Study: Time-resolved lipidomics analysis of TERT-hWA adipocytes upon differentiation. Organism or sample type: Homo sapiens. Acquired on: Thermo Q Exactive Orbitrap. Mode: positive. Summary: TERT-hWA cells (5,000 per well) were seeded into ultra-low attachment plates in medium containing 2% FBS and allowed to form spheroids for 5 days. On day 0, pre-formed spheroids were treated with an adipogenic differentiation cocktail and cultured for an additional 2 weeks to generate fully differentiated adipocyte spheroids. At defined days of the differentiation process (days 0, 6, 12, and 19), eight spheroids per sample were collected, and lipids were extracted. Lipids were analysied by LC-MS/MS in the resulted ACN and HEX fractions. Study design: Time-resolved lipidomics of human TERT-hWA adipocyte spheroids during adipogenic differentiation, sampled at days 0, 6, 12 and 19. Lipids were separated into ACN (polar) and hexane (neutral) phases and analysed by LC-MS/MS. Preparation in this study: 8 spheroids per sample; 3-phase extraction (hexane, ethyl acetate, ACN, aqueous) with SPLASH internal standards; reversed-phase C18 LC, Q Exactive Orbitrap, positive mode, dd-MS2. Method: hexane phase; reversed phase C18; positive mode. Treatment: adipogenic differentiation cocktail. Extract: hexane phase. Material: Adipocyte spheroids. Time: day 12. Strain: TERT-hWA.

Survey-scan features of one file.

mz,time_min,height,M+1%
489.3949,8.81,4.1e4,-
269.1748,8.81,3.1e4,-
497.2588,8.81,3.1e4,-
662.4789,8.85,7.6e4,-
271.0331,8.85,7.1e4,-
526.5328,8.85,2.9e4,-
304.2124,8.85,2.5e4,-
256.0624,8.85,2.2e4,-
538.1458,8.85,2.1e4,-
499.2899,8.90,4.4e4,-
421.8894,8.94,2.6e4,-
281.1653,8.99,2.6e4,-
304.1759,8.99,2.5e4,-
268.1548,8.99,2.4e4,-
282.1915,8.99,2.3e4,-
265.1427,8.99,2.1e4,-
330.2642,9.03,2.8e4,-
295.1518,9.03,2.1e4,-
924.2714,9.08,1.9e5,-
925.2723,9.08,1.9e5,89
326.2690,9.08,2.3e4,-
652.4500,9.13,2.8e5,45
607.3921,9.13,1.4e5,-
624.4186,9.13,1.3e5,42
629.3729,9.13,9.9e4,-
604.4008,9.13,6.2e4,-
504.4995,9.17,6.7e4,-
346.3473,9.17,3.6e4,-
533.4185,9.21,2.4e5,32
586.4256,9.21,2.2e5,43
614.4575,9.21,1.8e5,44
631.4969,9.21,1.8e5,38
713.4572,9.21,1.7e5,52
528.4631,9.21,9.9e4,-
586.4412,9.21,9.1e4,-
283.9732,9.21,2.5e4,-
366.2641,9.21,2.5e4,-
575.4083,9.26,2.7e5,38
582.5101,9.26,1.2e5,-
391.1077,9.26,2.8e4,-
460.7838,9.26,2.4e4,-
320.2071,9.26,2.4e4,-
267.2320,9.26,2.3e4,-
609.3349,9.31,4.4e5,47
593.3609,9.31,4.4e5,40
544.4582,9.31,2.0e5,35
760.2017,9.31,1.8e5,65
672.5000,9.31,1.2e5,52
602.4215,9.31,1.0e5,-
572.4889,9.31,8.9e4,-
427.8471,9.31,5.1e4,-
659.4856,9.31,4.8e4,-
606.7877,9.31,4.5e4,-
283.2260,9.31,4.2e4,-
503.4102,9.31,3.5e4,-
283.1757,9.31,3.4e4,-
434.7811,9.31,2.8e4,-
544.8937,9.31,2.4e4,-
647.4233,9.35,3.1e5,43
710.4915,9.35,1.8e5,-
610.4088,9.35,1.2e5,-
565.3874,9.35,5.2e4,-
284.2668,9.35,4.5e4,-
700.2351,9.39,3.5e5,71
641.8384,9.39,4.8e4,-
256.8509,9.39,3.7e4,-
640.5882,9.44,4.5e4,-
548.4682,9.44,4.0e4,-
362.2168,9.44,2.3e4,-
309.2039,9.53,5.7e4,-
525.3928,9.53,3.9e4,-
348.9906,9.57,3.7e4,-
294.2642,9.57,2.9e4,-
627.2170,9.57,2.6e4,-
252.9975,9.62,3.1e4,-
964.7867,9.62,2.6e4,-
255.0590,9.66,2.2e5,-
340.9309,9.66,3.9e4,-
349.0605,9.66,3.1e4,-
284.2224,9.66,2.9e4,-
432.2814,9.66,2.4e4,-
383.3314,9.70,4.9e4,-
416.8129,9.70,3.1e4,-
352.1032,9.70,2.8e4,-
375.0669,9.70,2.5e4,-
361.8563,9.70,2.2e4,-
539.4082,9.75,1.6e5,42
281.1734,9.75,5.3e4,-
585.4496,9.75,4.2e4,-
570.4749,9.75,3.8e4,-
276.2173,9.75,3.3e4,-
335.1256,9.79,2.8e5,-
525.3011,9.79,7.4e4,-
672.7781,9.79,4.8e4,-
274.1647,9.79,3.0e4,-
468.8905,9.79,3.0e4,-
260.1941,9.79,2.8e4,-
480.1587,9.79,2.5e4,-
385.3471,9.84,2.0e5,23
611.4657,9.84,5.0e4,-
